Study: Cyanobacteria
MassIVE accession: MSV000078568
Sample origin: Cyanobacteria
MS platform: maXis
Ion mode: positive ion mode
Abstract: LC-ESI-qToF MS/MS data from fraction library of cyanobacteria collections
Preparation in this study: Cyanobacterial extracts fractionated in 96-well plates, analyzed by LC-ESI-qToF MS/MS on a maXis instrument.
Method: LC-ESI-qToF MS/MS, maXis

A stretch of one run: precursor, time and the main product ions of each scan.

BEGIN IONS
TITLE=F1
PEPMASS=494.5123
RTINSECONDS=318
192.066 12
231.137 12
232.042 11
237.116 11
271.106 14
279.208 11
285.144 11
325.240 12
340.074 12
366.147 11
383.340 12
419.146 100
420.148 40
437.152 16
458.287 20
474.240 18
491.230 18
492.240 64
END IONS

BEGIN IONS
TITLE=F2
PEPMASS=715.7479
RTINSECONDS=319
262.997 3
271.092 11
272.102 3
301.173 5
301.214 5
302.186 3
316.196 5
318.240 19
319.224 62
320.226 15
321.234 3
323.185 3
323.248 3
419.146 100
420.149 30
421.151 8
713.343 4
713.442 6
END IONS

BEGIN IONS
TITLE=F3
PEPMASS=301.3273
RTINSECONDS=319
139.076 68
151.019 61
166.076 65
171.043 58
186.061 61
200.095 65
202.127 68
208.042 73
218.057 100
227.062 54
228.146 58
235.238 65
236.076 78
262.140 58
281.145 54
283.175 70
283.272 58
299.153 86
END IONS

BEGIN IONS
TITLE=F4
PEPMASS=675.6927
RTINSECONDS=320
271.094 9
279.193 55
280.195 8
419.147 100
420.150 29
421.153 5
437.156 5
END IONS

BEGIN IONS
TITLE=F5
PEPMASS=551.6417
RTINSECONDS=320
217.127 6
263.133 54
264.136 24
265.143 6
269.142 8
271.201 6
279.192 16
281.143 48
282.144 11
293.206 9
295.158 100
296.162 14
299.151 21
301.172 8
313.168 80
314.174 25
331.178 24
332.181 14
END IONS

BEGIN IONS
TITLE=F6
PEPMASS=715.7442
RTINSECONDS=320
163.110 2
176.983 2
242.040 2
271.089 10
272.096 2
301.174 3
301.215 3
317.218 3
318.240 10
319.224 56
320.228 10
323.259 3
419.146 100
420.148 32
421.150 7
437.154 7
459.689 2
460.231 4
END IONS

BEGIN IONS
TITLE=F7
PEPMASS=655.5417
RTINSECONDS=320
143.076 38
158.105 34
197.078 48
199.049 48
263.158 36
264.166 40
400.122 51
401.187 75
425.110 81
426.113 64
531.291 49
532.281 54
575.285 87
576.285 48
593.209 100
594.224 44
595.207 97
611.221 40
END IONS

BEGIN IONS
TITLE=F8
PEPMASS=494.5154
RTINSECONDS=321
121.065 7
123.079 7
145.064 14
158.055 8
162.089 9
163.072 13
180.100 15
192.063 8
221.073 10
225.144 7
242.278 10
244.100 8
419.148 8
437.171 8
458.285 100
459.288 39
460.300 14
492.242 19
END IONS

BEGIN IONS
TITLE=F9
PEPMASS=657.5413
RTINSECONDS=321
175.148 8
272.162 9
280.960 8
349.198 9
401.192 17
513.279 15
531.290 26
532.299 11
567.338 10
575.281 13
576.293 17
593.210 34
594.208 21
595.203 35
613.215 9
655.208 100
655.390 8
655.410 9
END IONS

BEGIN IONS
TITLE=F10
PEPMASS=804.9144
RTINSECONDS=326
263.131 3
281.141 4
295.158 60
296.160 7
301.174 3
313.168 42
314.170 10
331.179 9
332.182 2
451.290 3
492.245 2
526.325 21
527.325 4
548.310 6
551.363 100
552.365 25
553.365 5
END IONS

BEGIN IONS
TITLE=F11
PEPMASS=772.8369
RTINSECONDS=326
217.102 7
301.173 39
302.178 7
458.287 36
459.293 14
478.236 9
494.264 100
495.270 28
496.262 39
497.264 11
512.226 7
516.241 22
517.243 7
518.250 5
648.321 18
649.330 5
650.340 9
755.462 5
END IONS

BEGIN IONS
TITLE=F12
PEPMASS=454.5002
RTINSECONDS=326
135.079 5
145.064 9
162.092 13
163.074 12
164.072 9
181.042 5
198.066 9
199.051 4
200.061 5
216.074 6
278.206 5
279.196 5
404.236 14
405.231 8
422.245 100
423.249 22
424.242 25
425.242 5
END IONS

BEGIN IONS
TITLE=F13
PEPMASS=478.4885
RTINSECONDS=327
117.024 3
122.062 3
182.100 4
200.072 3
240.117 3
305.156 3
383.288 3
391.192 3
398.252 3
417.328 3
425.251 7
426.253 3
442.222 3
449.266 4
455.950 3
475.325 4
476.169 3
476.253 100
END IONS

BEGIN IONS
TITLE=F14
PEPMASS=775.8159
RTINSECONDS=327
96.092 24
163.116 25
246.120 18
285.152 19
293.157 18
301.181 31
331.204 18
427.275 18
437.157 19
439.123 19
494.259 29
517.257 24
648.326 100
649.323 81
650.339 41
651.348 48
707.239 18
772.412 22
END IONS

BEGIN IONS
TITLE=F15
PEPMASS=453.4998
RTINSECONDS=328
95.051 6
109.097 5
117.070 8
144.082 5
145.065 10
163.073 10
180.057 8
181.042 7
182.046 10
189.158 6
198.063 20
199.052 5
349.191 5
404.238 14
422.244 100
423.248 24
424.239 30
425.249 7
END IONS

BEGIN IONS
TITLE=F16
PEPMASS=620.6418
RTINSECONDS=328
109.063 20
134.094 22
151.078 20
265.118 19
266.118 22
267.122 19
339.175 28
355.159 100
356.158 25
365.240 20
373.176 27
402.683 18
431.189 25
469.245 22
473.716 20
510.835 23
618.317 66
618.372 29
END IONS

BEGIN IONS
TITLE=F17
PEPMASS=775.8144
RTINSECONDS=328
138.046 10
246.107 9
268.090 13
279.183 9
290.127 16
399.273 11
400.192 11
403.222 10
551.266 13
647.305 10
648.325 100
649.330 46
650.343 40
651.356 17
753.753 10
756.474 11
773.424 14
773.477 10
END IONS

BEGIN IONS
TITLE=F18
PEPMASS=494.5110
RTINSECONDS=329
134.105 27
174.063 26
180.103 34
181.121 27
225.193 30
230.113 32
275.201 24
299.269 27
349.206 34
354.183 31
382.185 26
383.162 30
385.155 31
396.252 41
427.139 27
458.290 28
461.219 24
492.239 100
END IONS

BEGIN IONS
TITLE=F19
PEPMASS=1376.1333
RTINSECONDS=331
401.190 3
556.288 3
574.297 8
575.303 3
618.289 14
619.290 3
636.213 32
637.213 11
638.214 30
639.216 8
640.216 3
654.221 4
698.214 84
699.219 31
700.213 100
701.216 35
702.219 8
703.227 3
END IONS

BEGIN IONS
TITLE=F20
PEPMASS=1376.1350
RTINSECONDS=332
258.094 2
401.192 3
574.299 8
618.288 12
619.291 4
636.214 33
637.217 11
638.213 29
639.218 8
640.218 4
654.225 3
656.223 3
698.216 85
699.218 30
700.214 100
701.216 29
702.220 6
703.222 2
END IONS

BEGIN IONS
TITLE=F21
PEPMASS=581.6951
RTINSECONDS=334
123.044 38
125.085 36
147.113 48
155.066 39
189.136 45
216.138 65
244.154 38
253.067 38
279.203 36
315.294 39
334.234 36
339.115 36
343.195 64
344.199 100
378.251 39
381.159 43
493.222 42
554.228 39
END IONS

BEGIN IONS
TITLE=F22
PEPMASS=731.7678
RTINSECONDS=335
199.061 16
254.213 15
274.140 40
286.105 18
289.174 18
290.186 20
307.187 15
336.115 15
369.214 19
385.171 33
386.174 16
387.223 18
444.671 15
604.302 16
619.310 17
631.348 20
632.330 100
633.332 48
END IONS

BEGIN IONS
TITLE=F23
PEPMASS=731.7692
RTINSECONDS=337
268.096 13
274.138 34
289.176 9
367.159 49
369.213 13
385.170 17
386.175 17
421.231 14
498.250 9
519.253 9
535.270 9
536.278 10
618.311 19
632.330 100
632.455 9
633.332 27
698.201 12
711.417 9
END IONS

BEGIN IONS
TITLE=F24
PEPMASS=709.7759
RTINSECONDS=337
163.151 30
206.152 78
218.118 61
219.116 33
220.170 46
228.102 36
246.112 100
247.114 38
253.090 31
262.141 75
331.202 84
345.182 36
476.273 70
477.273 32
490.300 35
639.265 39
671.373 29
707.400 36
END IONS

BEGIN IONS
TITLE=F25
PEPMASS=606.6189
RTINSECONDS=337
152.067 41
175.124 48
188.073 35
263.146 34
303.163 34
325.148 38
335.189 62
362.165 44
373.171 100
374.170 82
394.163 38
415.235 41
445.235 91
489.217 34
534.245 36
589.208 36
603.360 39
604.280 38
END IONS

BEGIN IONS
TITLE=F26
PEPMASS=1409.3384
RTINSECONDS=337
731.398 100
732.401 41
733.404 10
734.405 3
END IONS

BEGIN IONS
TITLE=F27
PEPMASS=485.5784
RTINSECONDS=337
121.066 15
161.132 16
166.082 14
180.962 13
187.108 14
221.053 13
249.124 14
249.184 14
371.152 16
372.252 100
373.255 53
376.272 13
385.283 19
409.337 14
421.234 19
469.735 13
482.577 14
483.295 22
END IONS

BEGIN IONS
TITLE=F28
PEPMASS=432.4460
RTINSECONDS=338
118.078 62
178.080 60
187.059 61
203.186 65
236.103 74
237.058 62
257.978 72
279.129 100
295.162 84
299.161 84
310.120 63
342.091 61
365.166 67
385.169 62
412.248 63
414.298 61
416.267 62
429.261 65
END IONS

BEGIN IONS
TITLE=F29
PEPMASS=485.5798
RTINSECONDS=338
215.082 11
225.174 10
233.153 11
235.101 11
261.155 10
286.156 12
328.196 12
372.247 100
373.254 30
386.208 11
414.845 13
418.871 12
421.230 19
422.216 11
438.256 10
439.254 11
444.309 12
446.198 12
END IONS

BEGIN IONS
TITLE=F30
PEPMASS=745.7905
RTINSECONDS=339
246.118 38
268.099 40
271.214 40
286.096 33
287.109 39
301.934 45
421.230 65
432.226 40
525.240 38
613.449 38
618.312 65
619.314 100
632.334 82
633.321 43
721.379 34
742.441 37
743.450 36
744.248 57
END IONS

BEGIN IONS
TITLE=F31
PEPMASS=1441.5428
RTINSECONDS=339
421.232 3
480.088 3
480.288 2
606.329 2
697.291 2
722.395 2
731.312 2
731.401 100
731.527 3
732.404 51
733.402 14
734.429 4
735.265 2
763.449 2
773.426 3
906.526 2
962.075 2
1439.813 3
END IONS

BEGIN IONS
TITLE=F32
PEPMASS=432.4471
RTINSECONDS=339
178.085 13
196.094 25
429.273 88
430.277 100
END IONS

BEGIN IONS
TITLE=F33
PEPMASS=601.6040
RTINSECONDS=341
133.086 14
145.061 14
166.032 20
236.093 22
253.065 18
256.128 14
265.018 15
305.140 14
379.164 22
387.225 14
437.264 21
463.249 52
464.250 15
551.255 17
565.997 14
583.287 100
584.290 47
585.286 25
END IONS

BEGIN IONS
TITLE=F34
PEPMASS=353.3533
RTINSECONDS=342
134.979 13
137.059 26
147.115 12
161.094 13
163.036 17
164.039 21
179.141 15
193.049 100
194.051 41
195.052 12
259.194 13
305.211 86
306.219 14
306.271 14
333.162 12
337.203 12
351.177 19
351.283 33
END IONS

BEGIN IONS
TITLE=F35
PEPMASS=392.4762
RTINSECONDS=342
114.052 47
120.976 31
126.126 31
136.972 41
149.026 36
172.067 31
176.031 29
192.008 28
203.033 27
238.066 28
256.185 27
274.949 28
302.127 26
317.206 100
347.125 31
349.141 53
364.246 28
368.164 53
END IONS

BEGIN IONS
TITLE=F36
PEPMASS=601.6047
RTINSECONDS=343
166.031 12
213.123 15
235.087 13
253.069 12
274.197 9
364.072 10
379.181 20
418.203 13
431.217 9
437.262 27
455.331 9
463.241 9
464.249 16
481.262 10
551.263 20
583.287 100
584.291 40
585.299 21
END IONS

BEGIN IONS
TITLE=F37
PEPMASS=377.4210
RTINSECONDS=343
95.049 14
124.030 17
166.048 14
183.055 27
217.015 12
273.147 13
292.127 13
293.201 13
333.193 13
336.170 14
339.124 13
340.099 16
350.146 14
355.223 14
359.059 12
369.198 19
375.156 100
375.245 12
END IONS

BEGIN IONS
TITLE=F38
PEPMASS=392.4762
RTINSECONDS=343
114.055 25
139.020 13
184.066 12
192.991 12
193.043 13
263.237 14
265.057 14
317.209 100
318.208 25
322.051 13
322.151 12
333.207 12
335.157 14
351.186 13
353.149 14
353.179 14
375.164 13
377.298 15
END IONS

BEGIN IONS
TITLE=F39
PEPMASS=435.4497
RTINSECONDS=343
96.046 6
170.043 5
179.016 7
179.087 6
182.080 7
237.201 6
245.045 6
278.115 7
283.855 6
285.137 6
302.214 6
355.223 7
359.157 6
381.281 5
396.702 6
420.256 7
432.226 85
433.230 100
END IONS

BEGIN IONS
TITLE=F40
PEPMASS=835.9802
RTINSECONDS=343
429.273 100
430.276 26
431.279 5
432.227 17
434.224 2
END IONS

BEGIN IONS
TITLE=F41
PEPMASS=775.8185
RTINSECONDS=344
196.135 5
262.145 6
268.098 7
286.099 6
288.119 9
429.272 27
537.307 6
549.247 6
551.272 7
646.308 23
647.308 23
648.326 57
649.326 28
650.345 36
651.337 10
659.342 7
661.353 9
773.407 100
END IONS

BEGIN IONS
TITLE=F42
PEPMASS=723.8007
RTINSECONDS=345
127.086 6
214.155 5
218.115 9
228.104 5
246.111 8
252.161 10
290.178 5
339.198 5
367.218 6
379.222 5
429.270 100
429.344 7
430.273 24
431.276 10
490.281 9
504.304 5
626.687 5
657.208 8
END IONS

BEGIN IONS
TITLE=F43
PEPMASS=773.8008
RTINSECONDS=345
268.091 25
288.116 12
360.274 10
429.274 13
430.280 9
535.287 9
542.284 11
549.252 13
646.306 100
647.310 45
648.324 81
649.326 25
650.340 36
659.330 10
660.343 10
735.430 10
752.756 9
771.470 16
END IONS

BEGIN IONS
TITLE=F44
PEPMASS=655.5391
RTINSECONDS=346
175.100 53
183.061 50
213.077 39
218.102 34
317.217 28
361.235 23
401.194 22
513.282 44
514.283 27
531.291 45
532.301 32
575.281 40
578.284 25
579.389 45
580.384 27
593.207 100
595.205 85
596.210 30
END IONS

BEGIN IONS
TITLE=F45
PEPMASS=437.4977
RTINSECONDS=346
131.047 61
148.114 65
149.093 100
192.141 68
211.129 78
212.987 68
215.176 81
222.160 81
268.181 71
339.088 81
349.867 61
355.219 69
375.153 67
385.263 64
405.090 72
411.331 63
422.209 63
422.274 67
END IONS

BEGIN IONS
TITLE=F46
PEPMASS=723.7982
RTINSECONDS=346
206.152 17
218.115 13
224.163 16
228.102 15
256.163 13
274.181 13
281.187 20
315.130 11
317.184 16
372.230 12
429.271 100
430.273 12
470.268 11
473.298 11
505.308 12
600.314 12
655.203 12
657.202 20
END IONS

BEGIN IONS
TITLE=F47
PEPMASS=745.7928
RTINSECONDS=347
226.961 7
268.091 9
274.143 6
355.192 7
373.208 8
510.219 6
521.263 13
522.294 30
618.314 100
619.314 41
620.322 12
631.336 6
632.332 40
633.334 14
634.340 6
635.384 6
683.252 6
743.259 13
END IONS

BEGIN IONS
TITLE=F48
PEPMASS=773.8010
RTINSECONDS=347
235.175 8
288.116 10
296.202 7
332.203 7
385.219 9
401.205 8
429.271 9
549.253 10
646.308 100
647.314 47
648.321 47
649.329 16
650.342 24
660.326 12
663.355 10
703.178 8
746.419 8
771.536 8
END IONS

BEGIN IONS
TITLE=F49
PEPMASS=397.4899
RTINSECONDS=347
130.946 10
187.026 9
203.158 11
208.131 11
221.076 10
289.065 10
295.188 100
296.193 23
305.092 10
317.209 32
318.213 26
321.238 29
346.081 10
354.181 20
355.217 10
379.284 20
386.197 10
395.183 11
END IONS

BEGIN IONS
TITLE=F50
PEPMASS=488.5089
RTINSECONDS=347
143.044 18
189.163 15
205.121 100
206.123 21
208.125 16
282.142 18
293.050 20
295.207 19
309.063 20
350.683 17
359.184 16
360.188 16
394.057 15
397.830 16
443.195 18
481.882 16
486.232 19
486.262 27
END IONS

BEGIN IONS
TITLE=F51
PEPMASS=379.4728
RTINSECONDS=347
129.068 27
152.109 34
156.954 26
158.962 25
159.007 22
166.028 25
169.028 22
172.120 26
264.073 23
279.199 23
281.144 30
298.102 30
310.212 22
323.975 26
345.264 26
357.098 24
360.297 22
377.231 100
END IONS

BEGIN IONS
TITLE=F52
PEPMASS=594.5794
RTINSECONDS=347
150.091 57
160.075 50
179.088 47
201.087 50
211.000 46
231.116 50
269.131 48
291.200 47
329.117 47
339.186 92
360.225 54
375.701 49
404.192 60
424.219 47
486.281 57
536.267 58
591.403 70
592.407 100
END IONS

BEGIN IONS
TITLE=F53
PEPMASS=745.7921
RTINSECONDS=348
197.076 10
268.095 11
287.110 10
373.210 12
481.240 8
521.265 11
522.293 15
535.275 7
618.315 100
619.319 31
620.318 14
632.329 61
633.333 17
635.371 6
681.254 6
683.251 6
743.261 15
744.257 7
END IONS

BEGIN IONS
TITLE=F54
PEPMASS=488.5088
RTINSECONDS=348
123.079 14
137.133 12
187.105 21
202.130 12
205.121 100
206.122 12
223.104 18
228.089 13
245.113 18
246.125 14
266.131 23
266.156 16
317.237 13
359.181 21
360.029 15
456.245 17
463.263 12
473.662 12
END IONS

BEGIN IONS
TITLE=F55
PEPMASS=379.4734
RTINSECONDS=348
151.112 49
155.033 49
155.088 48
163.110 51
175.077 49
185.059 50
193.118 50
253.018 56
267.042 49
268.111 56
300.122 58
305.137 69
337.208 50
344.270 52
351.152 55
355.211 55
357.113 66
377.224 100
END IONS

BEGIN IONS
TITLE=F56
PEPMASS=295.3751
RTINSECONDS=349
106.072 12
109.099 12
119.085 11
151.109 18
151.145 10
159.113 10
160.132 22
161.132 12
163.111 10
179.144 22
185.131 10
207.138 14
241.194 12
242.195 11
259.203 15
277.216 100
278.220 36
293.246 23
END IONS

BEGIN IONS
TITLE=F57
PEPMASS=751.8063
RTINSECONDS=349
218.117 29
220.132 32
228.104 37
246.115 30
331.197 32
351.201 29
379.224 31
474.297 30
475.322 30
522.295 100
523.304 33
524.294 33
621.320 30
735.430 76
736.435 43
747.425 62
748.463 46
749.466 100
END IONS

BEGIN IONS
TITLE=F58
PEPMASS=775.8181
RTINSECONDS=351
274.144 5
288.119 4
369.221 3
387.224 4
535.278 7
542.281 5
543.285 5
630.312 9
631.322 4
646.309 27
647.310 9
648.327 30
649.325 11
650.334 6
662.340 3
745.418 3
746.412 3
773.411 100
END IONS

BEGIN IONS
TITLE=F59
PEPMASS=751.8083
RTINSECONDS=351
177.054 12
195.149 31
206.152 15
223.142 37
246.108 15
260.137 12
262.139 15
365.265 15
371.188 15
379.213 16
417.704 12
486.284 16
509.265 12
635.330 13
735.431 100
736.437 46
748.453 18
749.430 20
END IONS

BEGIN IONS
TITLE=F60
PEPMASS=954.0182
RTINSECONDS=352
209.131 5
226.947 4
229.115 5
245.111 5
358.204 4
370.340 5
386.162 4
488.262 100
489.264 37
490.266 14
490.362 5
491.262 5
492.252 6
494.241 5
593.214 5
596.280 4
617.340 4
951.459 5
END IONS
